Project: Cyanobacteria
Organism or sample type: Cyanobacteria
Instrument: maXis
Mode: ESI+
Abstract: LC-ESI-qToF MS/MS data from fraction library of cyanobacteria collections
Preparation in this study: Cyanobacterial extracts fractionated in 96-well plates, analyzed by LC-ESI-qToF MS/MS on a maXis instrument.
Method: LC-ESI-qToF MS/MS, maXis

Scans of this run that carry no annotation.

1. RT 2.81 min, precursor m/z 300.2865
<peaks>
  <ion moz="140.145" i="862"/>
  <ion moz="162.971" i="1000"/>
  <ion moz="164.967" i="468"/>
  <ion moz="180.983" i="725"/>
  <ion moz="199.045" i="513"/>
  <ion moz="203.003" i="449"/>
  <ion moz="240.989" i="917"/>
  <ion moz="263.740" i="513"/>
  <ion moz="297.197" i="532"/>
  <ion moz="297.970" i="513"/>
</peaks>

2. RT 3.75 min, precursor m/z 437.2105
<peaks>
  <ion moz="205.114" i="882"/>
  <ion moz="278.079" i="843"/>
  <ion moz="282.915" i="824"/>
  <ion moz="326.137" i="863"/>
  <ion moz="326.227" i="922"/>
  <ion moz="353.190" i="882"/>
  <ion moz="376.895" i="1000"/>
  <ion moz="404.990" i="961"/>
  <ion moz="413.860" i="843"/>
  <ion moz="435.273" i="824"/>
</peaks>

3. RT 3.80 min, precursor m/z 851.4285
<peaks>
  <ion moz="190.059" i="71"/>
  <ion moz="335.081" i="70"/>
  <ion moz="437.193" i="1000"/>
  <ion moz="438.190" i="253"/>
  <ion moz="438.226" i="151"/>
  <ion moz="441.209" i="82"/>
  <ion moz="476.965" i="73"/>
  <ion moz="779.915" i="78"/>
  <ion moz="780.782" i="90"/>
  <ion moz="790.828" i="104"/>
</peaks>

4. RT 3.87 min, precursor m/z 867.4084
<peaks>
  <ion moz="347.016" i="41"/>
  <ion moz="413.269" i="38"/>
  <ion moz="418.875" i="31"/>
  <ion moz="437.190" i="90"/>
  <ion moz="453.168" i="1000"/>
  <ion moz="454.167" i="229"/>
  <ion moz="455.169" i="128"/>
  <ion moz="461.077" i="29"/>
  <ion moz="572.226" i="29"/>
  <ion moz="745.348" i="33"/>
</peaks>

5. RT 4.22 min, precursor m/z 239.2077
<peaks>
  <ion moz="101.001" i="651"/>
  <ion moz="178.944" i="545"/>
  <ion moz="179.104" i="545"/>
  <ion moz="179.976" i="772"/>
  <ion moz="196.121" i="591"/>
  <ion moz="207.085" i="530"/>
  <ion moz="213.942" i="757"/>
  <ion moz="214.099" i="833"/>
  <ion moz="236.995" i="530"/>
  <ion moz="237.148" i="1000"/>
</peaks>

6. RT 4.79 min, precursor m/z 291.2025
<peaks>
  <ion moz="125.019" i="333"/>
  <ion moz="142.121" i="360"/>
  <ion moz="146.095" i="387"/>
  <ion moz="146.117" i="287"/>
  <ion moz="158.120" i="313"/>
  <ion moz="160.130" i="1000"/>
  <ion moz="228.153" i="300"/>
  <ion moz="274.222" i="600"/>
  <ion moz="275.195" i="300"/>
  <ion moz="289.214" i="533"/>
</peaks>

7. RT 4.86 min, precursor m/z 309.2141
<peaks>
  <ion moz="121.063" i="215"/>
  <ion moz="149.093" i="384"/>
  <ion moz="151.071" i="88"/>
  <ion moz="165.052" i="147"/>
  <ion moz="167.104" i="94"/>
  <ion moz="194.127" i="116"/>
  <ion moz="195.135" i="98"/>
  <ion moz="235.130" i="1000"/>
  <ion moz="236.134" i="200"/>
  <ion moz="291.194" i="177"/>
</peaks>

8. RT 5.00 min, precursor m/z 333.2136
<peaks>
  <ion moz="121.099" i="136"/>
  <ion moz="206.128" i="263"/>
  <ion moz="207.099" i="1000"/>
  <ion moz="217.080" i="113"/>
  <ion moz="229.084" i="173"/>
  <ion moz="246.159" i="462"/>
  <ion moz="247.132" i="183"/>
  <ion moz="287.161" i="446"/>
  <ion moz="315.187" i="106"/>
  <ion moz="317.210" i="95"/>
</peaks>

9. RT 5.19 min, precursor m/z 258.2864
<peaks>
  <ion moz="95.049" i="723"/>
  <ion moz="158.926" i="585"/>
  <ion moz="160.147" i="800"/>
  <ion moz="179.967" i="646"/>
  <ion moz="195.095" i="662"/>
  <ion moz="196.094" i="784"/>
  <ion moz="201.100" i="754"/>
  <ion moz="215.121" i="846"/>
  <ion moz="223.147" i="693"/>
  <ion moz="256.300" i="1000"/>
</peaks>

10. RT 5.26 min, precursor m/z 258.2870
<peaks>
  <ion moz="95.089" i="859"/>
  <ion moz="119.086" i="912"/>
  <ion moz="128.989" i="1000"/>
  <ion moz="151.014" i="684"/>
  <ion moz="194.182" i="895"/>
  <ion moz="203.023" i="789"/>
  <ion moz="212.018" i="614"/>
  <ion moz="223.144" i="807"/>
  <ion moz="256.262" i="597"/>
</peaks>

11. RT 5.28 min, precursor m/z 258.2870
<peaks>
  <ion moz="142.168" i="741"/>
  <ion moz="170.059" i="862"/>
  <ion moz="179.095" i="759"/>
  <ion moz="195.031" i="741"/>
  <ion moz="196.094" i="897"/>
  <ion moz="219.120" i="1000"/>
  <ion moz="231.252" i="862"/>
  <ion moz="239.147" i="793"/>
  <ion moz="240.269" i="759"/>
  <ion moz="256.265" i="914"/>
</peaks>

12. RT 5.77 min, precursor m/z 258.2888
<peaks>
  <ion moz="189.170" i="215"/>
  <ion moz="219.204" i="194"/>
  <ion moz="235.091" i="164"/>
  <ion moz="239.152" i="181"/>
  <ion moz="240.994" i="181"/>
  <ion moz="241.245" i="198"/>
  <ion moz="242.105" i="172"/>
  <ion moz="246.159" i="181"/>
  <ion moz="256.272" i="370"/>
  <ion moz="256.298" i="1000"/>
</peaks>

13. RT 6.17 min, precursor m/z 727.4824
<peaks>
  <ion moz="221.116" i="770"/>
  <ion moz="226.958" i="1000"/>
  <ion moz="295.115" i="739"/>
  <ion moz="365.139" i="677"/>
  <ion moz="395.270" i="723"/>
  <ion moz="436.407" i="677"/>
  <ion moz="635.093" i="692"/>
  <ion moz="656.049" i="708"/>
  <ion moz="679.092" i="692"/>
  <ion moz="724.513" i="923"/>
</peaks>

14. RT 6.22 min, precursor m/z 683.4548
<peaks>
  <ion moz="133.988" i="1000"/>
  <ion moz="155.063" i="696"/>
  <ion moz="187.137" i="754"/>
  <ion moz="255.014" i="652"/>
  <ion moz="288.917" i="667"/>
  <ion moz="424.890" i="681"/>
  <ion moz="437.172" i="667"/>
  <ion moz="455.925" i="667"/>
  <ion moz="500.917" i="652"/>
  <ion moz="619.380" i="696"/>
</peaks>

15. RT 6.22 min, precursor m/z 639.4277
<peaks>
  <ion moz="129.989" i="780"/>
  <ion moz="216.091" i="735"/>
  <ion moz="228.867" i="647"/>
  <ion moz="271.150" i="677"/>
  <ion moz="287.184" i="780"/>
  <ion moz="359.214" i="956"/>
  <ion moz="365.135" i="1000"/>
  <ion moz="427.014" i="677"/>
  <ion moz="607.870" i="618"/>
  <ion moz="619.441" i="662"/>
</peaks>

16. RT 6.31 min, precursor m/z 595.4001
<peaks>
  <ion moz="243.120" i="809"/>
  <ion moz="250.941" i="662"/>
  <ion moz="260.012" i="632"/>
  <ion moz="276.931" i="765"/>
  <ion moz="293.354" i="618"/>
  <ion moz="375.203" i="647"/>
  <ion moz="469.248" i="765"/>
  <ion moz="509.271" i="1000"/>
  <ion moz="511.276" i="853"/>
  <ion moz="542.126" i="721"/>
</peaks>

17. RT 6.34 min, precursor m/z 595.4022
<peaks>
  <ion moz="127.041" i="536"/>
  <ion moz="210.124" i="474"/>
  <ion moz="214.112" i="484"/>
  <ion moz="232.985" i="608"/>
  <ion moz="283.919" i="536"/>
  <ion moz="308.241" i="556"/>
  <ion moz="403.237" i="608"/>
  <ion moz="469.240" i="1000"/>
  <ion moz="493.038" i="526"/>
  <ion moz="548.468" i="598"/>
</peaks>

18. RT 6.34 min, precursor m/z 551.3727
<peaks>
  <ion moz="115.967" i="982"/>
  <ion moz="257.100" i="836"/>
  <ion moz="346.885" i="873"/>
  <ion moz="384.261" i="855"/>
  <ion moz="389.809" i="891"/>
  <ion moz="418.979" i="891"/>
  <ion moz="434.140" i="873"/>
  <ion moz="464.835" i="1000"/>
  <ion moz="473.867" i="891"/>
  <ion moz="479.258" i="855"/>
</peaks>

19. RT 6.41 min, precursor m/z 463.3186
<peaks>
  <ion moz="221.133" i="630"/>
  <ion moz="257.080" i="543"/>
  <ion moz="265.177" i="531"/>
  <ion moz="281.185" i="592"/>
  <ion moz="291.193" i="630"/>
  <ion moz="338.168" i="654"/>
  <ion moz="347.100" i="531"/>
  <ion moz="365.910" i="531"/>
  <ion moz="377.194" i="1000"/>
  <ion moz="399.222" i="617"/>
</peaks>

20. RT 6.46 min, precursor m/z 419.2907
<peaks>
  <ion moz="189.123" i="981"/>
  <ion moz="192.019" i="830"/>
  <ion moz="251.044" i="830"/>
  <ion moz="272.922" i="868"/>
  <ion moz="293.132" i="962"/>
  <ion moz="331.994" i="868"/>
  <ion moz="353.232" i="887"/>
  <ion moz="372.210" i="925"/>
  <ion moz="381.232" i="981"/>
  <ion moz="416.242" i="1000"/>
</peaks>

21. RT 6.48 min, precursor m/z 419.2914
<peaks>
  <ion moz="139.076" i="905"/>
  <ion moz="150.032" i="842"/>
  <ion moz="223.132" i="794"/>
  <ion moz="239.126" i="825"/>
  <ion moz="251.098" i="1000"/>
  <ion moz="281.903" i="699"/>
  <ion moz="300.233" i="762"/>
  <ion moz="375.172" i="714"/>
  <ion moz="377.206" i="730"/>
  <ion moz="399.193" i="746"/>
</peaks>

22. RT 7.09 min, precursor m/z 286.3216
<peaks>
  <ion moz="95.090" i="260"/>
  <ion moz="165.142" i="168"/>
  <ion moz="193.194" i="168"/>
  <ion moz="195.116" i="160"/>
  <ion moz="206.781" i="168"/>
  <ion moz="262.951" i="191"/>
  <ion moz="268.296" i="179"/>
  <ion moz="284.162" i="172"/>
  <ion moz="284.289" i="393"/>
  <ion moz="284.329" i="1000"/>
</peaks>

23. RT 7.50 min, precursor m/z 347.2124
<peaks>
  <ion moz="141.167" i="698"/>
  <ion moz="221.115" i="812"/>
  <ion moz="286.308" i="754"/>
  <ion moz="306.085" i="773"/>
  <ion moz="309.181" i="1000"/>
  <ion moz="327.236" i="754"/>
  <ion moz="331.265" i="943"/>
</peaks>

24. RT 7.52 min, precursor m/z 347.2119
<peaks>
  <ion moz="209.035" i="645"/>
  <ion moz="221.116" i="887"/>
  <ion moz="241.094" i="951"/>
  <ion moz="245.231" i="629"/>
  <ion moz="272.298" i="807"/>
  <ion moz="285.218" i="645"/>
  <ion moz="304.250" i="710"/>
  <ion moz="331.273" i="1000"/>
  <ion moz="343.879" i="597"/>
  <ion moz="345.116" i="758"/>
</peaks>

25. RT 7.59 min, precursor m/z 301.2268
<peaks>
  <ion moz="123.116" i="895"/>
  <ion moz="155.044" i="657"/>
  <ion moz="175.115" i="776"/>
  <ion moz="222.186" i="791"/>
  <ion moz="229.030" i="567"/>
  <ion moz="238.876" i="791"/>
  <ion moz="283.185" i="895"/>
  <ion moz="285.235" i="582"/>
  <ion moz="299.179" i="567"/>
  <ion moz="299.346" i="1000"/>
</peaks>

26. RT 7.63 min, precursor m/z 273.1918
<peaks>
  <ion moz="158.967" i="97"/>
  <ion moz="211.205" i="216"/>
  <ion moz="212.211" i="155"/>
  <ion moz="229.216" i="163"/>
  <ion moz="230.219" i="1000"/>
  <ion moz="231.222" i="91"/>
  <ion moz="245.899" i="95"/>
  <ion moz="257.174" i="127"/>
  <ion moz="271.084" i="109"/>
  <ion moz="271.150" i="93"/>
</peaks>

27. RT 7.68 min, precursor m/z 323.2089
<peaks>
  <ion moz="199.127" i="577"/>
  <ion moz="245.113" i="603"/>
  <ion moz="254.145" i="538"/>
  <ion moz="262.705" i="603"/>
  <ion moz="277.094" i="615"/>
  <ion moz="283.189" i="795"/>
  <ion moz="285.067" i="564"/>
  <ion moz="303.186" i="988"/>
  <ion moz="321.156" i="564"/>
  <ion moz="321.240" i="1000"/>
</peaks>

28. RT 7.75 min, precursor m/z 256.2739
<peaks>
  <ion moz="100.083" i="577"/>
  <ion moz="107.966" i="641"/>
  <ion moz="181.157" i="718"/>
  <ion moz="184.202" i="500"/>
  <ion moz="208.935" i="616"/>
  <ion moz="213.124" i="513"/>
  <ion moz="213.921" i="1000"/>
  <ion moz="234.922" i="577"/>
  <ion moz="240.156" i="590"/>
  <ion moz="240.932" i="539"/>
</peaks>

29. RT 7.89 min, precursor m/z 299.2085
<peaks>
  <ion moz="113.131" i="403"/>
  <ion moz="184.889" i="465"/>
  <ion moz="213.953" i="447"/>
  <ion moz="237.224" i="903"/>
  <ion moz="238.092" i="465"/>
  <ion moz="238.220" i="1000"/>
  <ion moz="256.237" i="403"/>
  <ion moz="257.245" i="447"/>
  <ion moz="297.201" i="552"/>
  <ion moz="297.239" i="544"/>
</peaks>

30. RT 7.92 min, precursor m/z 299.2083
<peaks>
  <ion moz="149.128" i="238"/>
  <ion moz="157.133" i="257"/>
  <ion moz="158.132" i="262"/>
  <ion moz="173.133" i="233"/>
  <ion moz="179.184" i="238"/>
  <ion moz="195.859" i="243"/>
  <ion moz="221.220" i="327"/>
  <ion moz="237.217" i="287"/>
  <ion moz="238.223" i="1000"/>
  <ion moz="279.225" i="262"/>
</peaks>

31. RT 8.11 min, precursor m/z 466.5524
<peaks>
  <ion moz="242.282" i="278"/>
  <ion moz="256.298" i="328"/>
  <ion moz="262.912" i="278"/>
  <ion moz="271.316" i="285"/>
  <ion moz="287.037" i="445"/>
  <ion moz="327.930" i="292"/>
  <ion moz="375.067" i="307"/>
  <ion moz="463.779" i="1000"/>
  <ion moz="464.258" i="278"/>
  <ion moz="464.331" i="402"/>
</peaks>

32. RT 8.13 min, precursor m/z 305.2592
<peaks>
  <ion moz="105.068" i="648"/>
  <ion moz="107.088" i="728"/>
  <ion moz="121.107" i="432"/>
  <ion moz="157.102" i="456"/>
  <ion moz="181.124" i="536"/>
  <ion moz="189.167" i="488"/>
  <ion moz="221.153" i="544"/>
  <ion moz="231.174" i="608"/>
  <ion moz="235.167" i="440"/>
  <ion moz="287.236" i="1000"/>
</peaks>

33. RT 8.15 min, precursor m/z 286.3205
<peaks>
  <ion moz="47.016" i="446"/>
  <ion moz="105.071" i="465"/>
  <ion moz="111.117" i="495"/>
  <ion moz="131.084" i="674"/>
  <ion moz="139.109" i="455"/>
  <ion moz="171.121" i="495"/>
  <ion moz="201.169" i="515"/>
  <ion moz="243.231" i="921"/>
  <ion moz="244.242" i="1000"/>
  <ion moz="284.294" i="535"/>
</peaks>

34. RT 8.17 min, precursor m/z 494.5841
<peaks>
  <ion moz="177.110" i="608"/>
  <ion moz="185.054" i="595"/>
  <ion moz="226.953" i="1000"/>
  <ion moz="228.197" i="595"/>
  <ion moz="272.106" i="730"/>
  <ion moz="290.927" i="595"/>
  <ion moz="315.980" i="784"/>
  <ion moz="366.141" i="622"/>
  <ion moz="490.697" i="608"/>
  <ion moz="492.263" i="797"/>
</peaks>

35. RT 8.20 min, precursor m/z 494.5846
<peaks>
  <ion moz="111.117" i="803"/>
  <ion moz="129.991" i="634"/>
  <ion moz="205.065" i="831"/>
  <ion moz="213.101" i="648"/>
  <ion moz="271.322" i="690"/>
  <ion moz="288.921" i="1000"/>
  <ion moz="327.238" i="648"/>
  <ion moz="429.147" i="563"/>
  <ion moz="438.739" i="634"/>
  <ion moz="455.145" i="606"/>
</peaks>

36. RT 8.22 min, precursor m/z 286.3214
<peaks>
  <ion moz="144.105" i="892"/>
  <ion moz="184.886" i="769"/>
  <ion moz="195.177" i="723"/>
  <ion moz="220.937" i="938"/>
  <ion moz="220.999" i="769"/>
  <ion moz="243.231" i="646"/>
  <ion moz="244.236" i="692"/>
  <ion moz="261.237" i="1000"/>
  <ion moz="261.945" i="615"/>
  <ion moz="284.299" i="861"/>
</peaks>

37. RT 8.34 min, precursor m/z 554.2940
<peaks>
  <ion moz="226.958" i="458"/>
  <ion moz="273.145" i="426"/>
  <ion moz="280.868" i="479"/>
  <ion moz="331.203" i="447"/>
  <ion moz="363.242" i="426"/>
  <ion moz="505.249" i="585"/>
  <ion moz="529.365" i="468"/>
  <ion moz="551.306" i="458"/>
  <ion moz="551.349" i="1000"/>
  <ion moz="552.363" i="628"/>
</peaks>

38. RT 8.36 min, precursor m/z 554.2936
<peaks>
  <ion moz="129.985" i="402"/>
  <ion moz="249.259" i="464"/>
  <ion moz="268.172" i="446"/>
  <ion moz="280.914" i="446"/>
  <ion moz="551.265" i="402"/>
  <ion moz="551.350" i="1000"/>
  <ion moz="551.834" i="402"/>
  <ion moz="552.351" i="473"/>
  <ion moz="552.433" i="509"/>
  <ion moz="552.602" i="428"/>
</peaks>

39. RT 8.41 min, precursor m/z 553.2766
<peaks>
  <ion moz="186.087" i="249"/>
  <ion moz="226.950" i="486"/>
  <ion moz="281.171" i="254"/>
  <ion moz="308.072" i="260"/>
  <ion moz="322.837" i="277"/>
  <ion moz="419.183" i="458"/>
  <ion moz="420.184" i="260"/>
  <ion moz="486.878" i="311"/>
  <ion moz="551.350" i="1000"/>
  <ion moz="551.618" i="249"/>
</peaks>

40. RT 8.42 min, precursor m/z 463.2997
<peaks>
  <ion moz="184.894" i="683"/>
  <ion moz="260.926" i="488"/>
  <ion moz="288.916" i="537"/>
  <ion moz="330.903" i="488"/>
  <ion moz="393.197" i="512"/>
  <ion moz="428.744" i="610"/>
  <ion moz="441.165" i="549"/>
  <ion moz="454.280" i="537"/>
  <ion moz="460.186" i="549"/>
  <ion moz="463.303" i="1000"/>
</peaks>

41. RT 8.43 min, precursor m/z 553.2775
<peaks>
  <ion moz="128.040" i="196"/>
  <ion moz="221.052" i="204"/>
  <ion moz="223.081" i="200"/>
  <ion moz="226.954" i="345"/>
  <ion moz="287.155" i="247"/>
  <ion moz="420.187" i="264"/>
  <ion moz="427.225" i="187"/>
  <ion moz="551.238" i="242"/>
  <ion moz="551.350" i="1000"/>
  <ion moz="551.394" i="289"/>
</peaks>

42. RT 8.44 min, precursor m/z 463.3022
<peaks>
  <ion moz="135.116" i="1000"/>
  <ion moz="188.106" i="849"/>
  <ion moz="195.052" i="793"/>
  <ion moz="224.915" i="830"/>
  <ion moz="284.904" i="812"/>
  <ion moz="298.123" i="849"/>
  <ion moz="380.210" i="793"/>
  <ion moz="386.811" i="925"/>
  <ion moz="424.892" i="963"/>
  <ion moz="430.914" i="906"/>
</peaks>

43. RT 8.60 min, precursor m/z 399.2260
<peaks>
  <ion moz="94.019" i="534"/>
  <ion moz="126.000" i="1000"/>
  <ion moz="171.116" i="548"/>
  <ion moz="215.049" i="561"/>
  <ion moz="269.062" i="603"/>
  <ion moz="285.220" i="658"/>
  <ion moz="339.240" i="548"/>
  <ion moz="357.124" i="644"/>
  <ion moz="360.842" i="712"/>
  <ion moz="397.247" i="753"/>
</peaks>

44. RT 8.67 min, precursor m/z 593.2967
<peaks>
  <ion moz="226.947" i="426"/>
  <ion moz="315.231" i="391"/>
  <ion moz="380.296" i="391"/>
  <ion moz="408.248" i="617"/>
  <ion moz="461.229" i="670"/>
  <ion moz="525.289" i="435"/>
  <ion moz="533.246" i="1000"/>
  <ion moz="569.471" i="443"/>
  <ion moz="584.359" i="400"/>
  <ion moz="591.433" i="435"/>
</peaks>

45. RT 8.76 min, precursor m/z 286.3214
<peaks>
  <ion moz="135.002" i="933"/>
  <ion moz="158.118" i="676"/>
  <ion moz="173.134" i="730"/>
  <ion moz="182.075" i="568"/>
  <ion moz="214.953" i="730"/>
  <ion moz="230.869" i="581"/>
  <ion moz="241.155" i="568"/>
  <ion moz="250.162" i="581"/>
  <ion moz="284.180" i="717"/>
  <ion moz="284.295" i="1000"/>
</peaks>

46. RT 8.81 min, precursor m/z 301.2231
<peaks>
  <ion moz="118.097" i="159"/>
  <ion moz="240.242" i="436"/>
  <ion moz="241.003" i="192"/>
  <ion moz="241.246" i="152"/>
  <ion moz="257.248" i="579"/>
  <ion moz="258.249" i="1000"/>
  <ion moz="259.251" i="299"/>
  <ion moz="276.258" i="369"/>
  <ion moz="280.025" i="207"/>
  <ion moz="299.234" i="168"/>
</peaks>

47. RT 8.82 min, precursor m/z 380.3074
<peaks>
  <ion moz="145.115" i="299"/>
  <ion moz="158.972" i="282"/>
  <ion moz="193.043" i="310"/>
  <ion moz="226.958" i="362"/>
  <ion moz="295.195" i="1000"/>
  <ion moz="296.205" i="408"/>
  <ion moz="301.208" i="523"/>
  <ion moz="302.217" i="368"/>
  <ion moz="313.202" i="408"/>
  <ion moz="331.215" i="465"/>
</peaks>

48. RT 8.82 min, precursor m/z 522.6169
<peaks>
  <ion moz="155.112" i="703"/>
  <ion moz="163.108" i="719"/>
  <ion moz="177.120" i="703"/>
  <ion moz="269.222" i="719"/>
  <ion moz="270.323" i="1000"/>
  <ion moz="325.194" i="750"/>
  <ion moz="334.161" i="938"/>
  <ion moz="461.134" i="797"/>
  <ion moz="479.360" i="734"/>
  <ion moz="483.998" i="719"/>
</peaks>

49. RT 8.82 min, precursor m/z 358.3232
<peaks>
  <ion moz="105.071" i="1000"/>
  <ion moz="122.095" i="909"/>
  <ion moz="149.134" i="349"/>
  <ion moz="173.094" i="371"/>
  <ion moz="183.064" i="379"/>
  <ion moz="187.060" i="387"/>
  <ion moz="294.232" i="349"/>
  <ion moz="301.209" i="833"/>
  <ion moz="313.203" i="417"/>
  <ion moz="355.321" i="371"/>
</peaks>

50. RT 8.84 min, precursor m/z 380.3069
<peaks>
  <ion moz="213.157" i="463"/>
  <ion moz="251.179" i="485"/>
  <ion moz="295.198" i="916"/>
  <ion moz="296.198" i="537"/>
  <ion moz="297.233" i="506"/>
  <ion moz="313.204" i="705"/>
  <ion moz="331.215" i="1000"/>
  <ion moz="332.226" i="474"/>
  <ion moz="378.233" i="558"/>
  <ion moz="378.353" i="516"/>
</peaks>

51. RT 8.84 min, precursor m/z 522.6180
<peaks>
  <ion moz="150.058" i="754"/>
  <ion moz="200.103" i="688"/>
  <ion moz="265.179" i="844"/>
  <ion moz="270.309" i="1000"/>
  <ion moz="288.918" i="793"/>
  <ion moz="296.112" i="754"/>
  <ion moz="379.275" i="701"/>
  <ion moz="509.537" i="650"/>
  <ion moz="519.322" i="897"/>
  <ion moz="519.494" i="701"/>
</peaks>

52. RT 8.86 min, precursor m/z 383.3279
<peaks>
  <ion moz="295.193" i="1000"/>
  <ion moz="296.200" i="557"/>
  <ion moz="301.211" i="336"/>
  <ion moz="313.205" i="584"/>
  <ion moz="322.243" i="349"/>
  <ion moz="331.214" i="624"/>
  <ion moz="342.333" i="362"/>
  <ion moz="360.245" i="604"/>
  <ion moz="380.285" i="530"/>
  <ion moz="381.292" i="772"/>
</peaks>

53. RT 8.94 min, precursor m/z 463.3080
<peaks>
  <ion moz="133.101" i="1000"/>
  <ion moz="220.939" i="894"/>
  <ion moz="227.194" i="807"/>
  <ion moz="259.137" i="929"/>
  <ion moz="267.106" i="719"/>
  <ion moz="269.195" i="789"/>
  <ion moz="327.230" i="807"/>
  <ion moz="365.318" i="754"/>
  <ion moz="389.216" i="719"/>
  <ion moz="461.295" i="807"/>
</peaks>

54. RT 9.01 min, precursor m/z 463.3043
<peaks>
  <ion moz="189.043" i="901"/>
  <ion moz="194.943" i="1000"/>
  <ion moz="214.255" i="639"/>
  <ion moz="239.885" i="639"/>
  <ion moz="327.231" i="836"/>
  <ion moz="337.171" i="639"/>
  <ion moz="393.202" i="737"/>
  <ion moz="396.988" i="836"/>
  <ion moz="441.079" i="754"/>
  <ion moz="443.821" i="655"/>
</peaks>

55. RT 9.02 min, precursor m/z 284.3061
<peaks>
  <ion moz="153.125" i="465"/>
  <ion moz="154.129" i="447"/>
  <ion moz="157.832" i="447"/>
  <ion moz="173.017" i="474"/>
  <ion moz="191.189" i="465"/>
  <ion moz="220.936" i="509"/>
  <ion moz="247.239" i="1000"/>
  <ion moz="265.165" i="579"/>
  <ion moz="265.255" i="552"/>
  <ion moz="277.893" i="640"/>
</peaks>

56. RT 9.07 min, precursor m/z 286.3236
<peaks>
  <ion moz="102.091" i="343"/>
  <ion moz="116.964" i="307"/>
  <ion moz="205.963" i="299"/>
  <ion moz="211.922" i="328"/>
  <ion moz="238.881" i="321"/>
  <ion moz="238.970" i="350"/>
  <ion moz="245.062" i="328"/>
  <ion moz="259.229" i="343"/>
  <ion moz="284.292" i="1000"/>
  <ion moz="284.337" i="445"/>
</peaks>

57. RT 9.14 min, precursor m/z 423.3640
<peaks>
  <ion moz="134.999" i="418"/>
  <ion moz="159.964" i="373"/>
  <ion moz="213.164" i="418"/>
  <ion moz="220.934" i="582"/>
  <ion moz="302.770" i="391"/>
  <ion moz="304.306" i="500"/>
  <ion moz="336.283" i="473"/>
  <ion moz="367.328" i="427"/>
  <ion moz="380.010" i="427"/>
  <ion moz="421.237" i="1000"/>
</peaks>

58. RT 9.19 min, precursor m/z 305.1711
<peaks>
  <ion moz="105.068" i="633"/>
  <ion moz="128.951" i="600"/>
  <ion moz="199.860" i="1000"/>
  <ion moz="248.128" i="900"/>
  <ion moz="269.162" i="750"/>
  <ion moz="275.156" i="733"/>
  <ion moz="287.235" i="583"/>
  <ion moz="300.903" i="617"/>
  <ion moz="303.122" i="534"/>
</peaks>

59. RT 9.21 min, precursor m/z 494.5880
<peaks>
  <ion moz="134.999" i="496"/>
  <ion moz="144.076" i="504"/>
  <ion moz="158.968" i="548"/>
  <ion moz="177.106" i="383"/>
  <ion moz="195.062" i="383"/>
  <ion moz="226.952" i="435"/>
  <ion moz="242.285" i="374"/>
  <ion moz="270.314" i="1000"/>
  <ion moz="288.920" i="530"/>
  <ion moz="491.200" i="374"/>
</peaks>

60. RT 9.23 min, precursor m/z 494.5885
<peaks>
  <ion moz="140.069" i="833"/>
  <ion moz="173.069" i="833"/>
  <ion moz="179.142" i="900"/>
  <ion moz="226.950" i="916"/>
  <ion moz="271.074" i="900"/>
  <ion moz="365.153" i="866"/>
  <ion moz="370.052" i="883"/>
  <ion moz="384.237" i="833"/>
  <ion moz="395.157" i="833"/>
  <ion moz="455.159" i="1000"/>
</peaks>
